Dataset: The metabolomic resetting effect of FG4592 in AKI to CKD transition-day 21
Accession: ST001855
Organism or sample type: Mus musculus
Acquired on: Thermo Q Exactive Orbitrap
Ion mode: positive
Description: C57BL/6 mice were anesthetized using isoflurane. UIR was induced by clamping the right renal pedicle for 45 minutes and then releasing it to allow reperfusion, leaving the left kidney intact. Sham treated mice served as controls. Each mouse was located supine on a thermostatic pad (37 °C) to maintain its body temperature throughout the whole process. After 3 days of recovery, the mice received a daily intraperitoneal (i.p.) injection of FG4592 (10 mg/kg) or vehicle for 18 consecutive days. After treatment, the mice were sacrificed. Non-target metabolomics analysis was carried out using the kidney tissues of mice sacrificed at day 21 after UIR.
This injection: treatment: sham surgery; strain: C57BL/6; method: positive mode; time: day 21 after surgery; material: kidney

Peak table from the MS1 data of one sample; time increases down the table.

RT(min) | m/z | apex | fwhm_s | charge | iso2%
5.06 | 153.1 | 4.3e5 | 6 | - | -
5.06 | 131.1 | 3.7e5 | 47 | - | -
5.06 | 222.1 | 3.7e5 | 101 | - | -
5.06 | 286.2 | 3.7e5 | 9 | - | -
5.06 | 314.1 | 3.6e5 | 6 | - | -
5.06 | 290.1 | 3.4e5 | 21 | - | -
5.06 | 100.1 | 2.7e5 | 71 | - | -
5.06 | 307.0 | 2.7e5 | 6 | - | -
5.08 | 138.0 | 2.9e6 | 9 | 1 | 12
5.08 | 217.1 | 2.9e5 | 6 | - | -
5.11 | 102.1 | 1.2e6 | 7 | 1 | -
5.11 | 195.1 | 3.6e5 | 15 | - | -
5.11 | 156.1 | 3.1e5 | 14 | - | -
5.11 | 187.1 | 3.1e5 | 9 | - | -
5.11 | 155.1 | 2.6e5 | 53 | - | -
5.13 | 260.1 | 5.0e5 | 6 | - | -
5.13 | 221.1 | 4.0e5 | 7 | - | -
5.13 | 169.1 | 3.6e5 | 19 | - | -
5.16 | 145.0 | 1.8e6 | 14 | - | -
5.16 | 160.0 | 5.0e5 | 10 | - | -
5.16 | 133.1 | 4.5e5 | 21 | - | -
5.16 | 160.1 | 4.1e5 | 42 | - | -
5.16 | 146.1 | 4.0e5 | 33 | - | -
5.16 | 99.1 | 3.5e5 | 26 | - | -
5.16 | 154.1 | 2.8e5 | 87 | - | -
5.16 | 184.1 | 2.8e5 | 6 | - | -
5.16 | 211.1 | 2.4e5 | 12 | - | -
5.16 | 168.1 | 2.2e5 | 6 | - | -
5.18 | 205.1 | 2.3e6 | 10 | - | -
5.18 | 128.1 | 1.4e6 | 15 | - | -
5.18 | 190.0 | 7.5e5 | 41 | - | -
5.18 | 156.0 | 7.3e5 | 12 | 1 | -
5.18 | 114.1 | 7.2e5 | 11 | - | -
5.18 | 137.1 | 3.4e5 | 27 | - | -
5.18 | 142.1 | 2.9e5 | 74 | - | -
5.18 | 150.1 | 2.6e5 | 27 | - | -
5.18 | 221.2 | 2.4e5 | 6 | - | -
5.21 | 127.0 | 2.2e6 | 16 | - | -
5.21 | 115.0 | 5.1e5 | 12 | - | -
5.21 | 187.1 | 2.9e5 | 7 | - | -
5.21 | 170.1 | 2.2e5 | 9 | - | -
5.23 | 217.2 | 3.7e6 | 6 | 1 | -
5.23 | 151.1 | 4.3e5 | 18 | - | -
5.23 | 182.1 | 3.8e5 | 7 | - | -
5.26 | 111.1 | 1.6e6 | 58 | - | -
5.26 | 144.1 | 1.3e6 | 9 | - | -
5.26 | 129.1 | 1.0e6 | 18 | 1 | -
5.26 | 127.1 | 7.1e5 | 10 | - | -
5.26 | 388.2 | 4.7e5 | 6 | - | -
5.26 | 217.2 | 4.4e5 | 29 | - | -
5.26 | 151.1 | 2.2e5 | 8 | - | -
5.26 | 200.2 | 2.2e5 | 33 | - | -
5.28 | 194.1 | 3.8e6 | 27 | 1 | 6
5.28 | 285.1 | 3.0e6 | 8 | - | -
5.28 | 308.1 | 1.3e6 | 9 | - | -
5.28 | 195.1 | 4.4e5 | 11 | - | -
5.28 | 237.2 | 3.9e5 | 17 | - | -
5.28 | 153.1 | 2.9e5 | 30 | - | -
5.31 | 298.1 | 1.3e6 | 6 | 1 | -
5.31 | 166.1 | 7.6e5 | 8 | - | -
5.31 | 158.1 | 2.6e5 | 6 | - | -
5.31 | 204.1 | 2.1e5 | 36 | - | -
5.33 | 262.2 | 2.7e6 | 6 | - | -
5.33 | 171.1 | 2.1e6 | 8 | - | -
5.33 | 104.1 | 1.5e6 | 39 | - | -
5.33 | 290.1 | 1.3e6 | 6 | - | -
5.33 | 200.1 | 5.3e5 | 6 | 1 | 29
5.33 | 221.1 | 3.7e5 | 4 | - | -
5.33 | 237.2 | 3.5e5 | 6 | - | -
5.33 | 245.1 | 3.0e5 | 12 | - | -
5.33 | 99.5 | 2.9e5 | 147 | - | -
5.36 | 308.1 | 1.7e6 | 7 | 1 | -
5.36 | 144.1 | 1.4e6 | 27 | - | -
5.36 | 115.0 | 6.6e5 | 33 | - | -
5.36 | 144.1 | 5.6e5 | 40 | - | -
5.36 | 322.1 | 4.8e5 | 8 | - | -
5.36 | 307.1 | 4.3e5 | 8 | - | -
5.36 | 140.1 | 3.9e5 | 38 | - | -
5.36 | 169.1 | 3.7e5 | 35 | - | -
5.36 | 182.1 | 3.7e5 | 23 | - | -
5.36 | 125.1 | 3.3e5 | 16 | - | -
5.36 | 154.1 | 2.3e5 | 24 | - | -
5.36 | 170.1 | 2.2e5 | 11 | - | -
5.38 | 232.1 | 2.5e6 | 6 | 1 | -
5.38 | 127.0 | 2.0e6 | 23 | - | -
5.38 | 145.0 | 1.8e6 | 11 | - | -
5.38 | 128.1 | 1.4e6 | 6 | - | -
5.38 | 190.0 | 9.1e5 | 12 | - | -
5.38 | 129.1 | 8.7e5 | 9 | - | -
5.38 | 234.1 | 7.8e5 | 6 | 1 | -
5.38 | 274.2 | 7.1e5 | 9 | - | -
5.38 | 138.1 | 4.8e5 | 9 | - | -
5.38 | 168.1 | 2.5e5 | 11 | - | -
5.38 | 239.1 | 2.1e5 | 7 | - | -
5.41 | 123.1 | 1.7e6 | 30 | - | -
5.41 | 114.1 | 6.2e5 | 18 | - | -
5.41 | 152.1 | 2.7e5 | 13 | - | -
5.41 | 208.1 | 2.5e5 | 36 | - | -
5.43 | 128.1 | 1.4e6 | 7 | - | -
5.43 | 151.1 | 5.9e5 | 15 | - | -
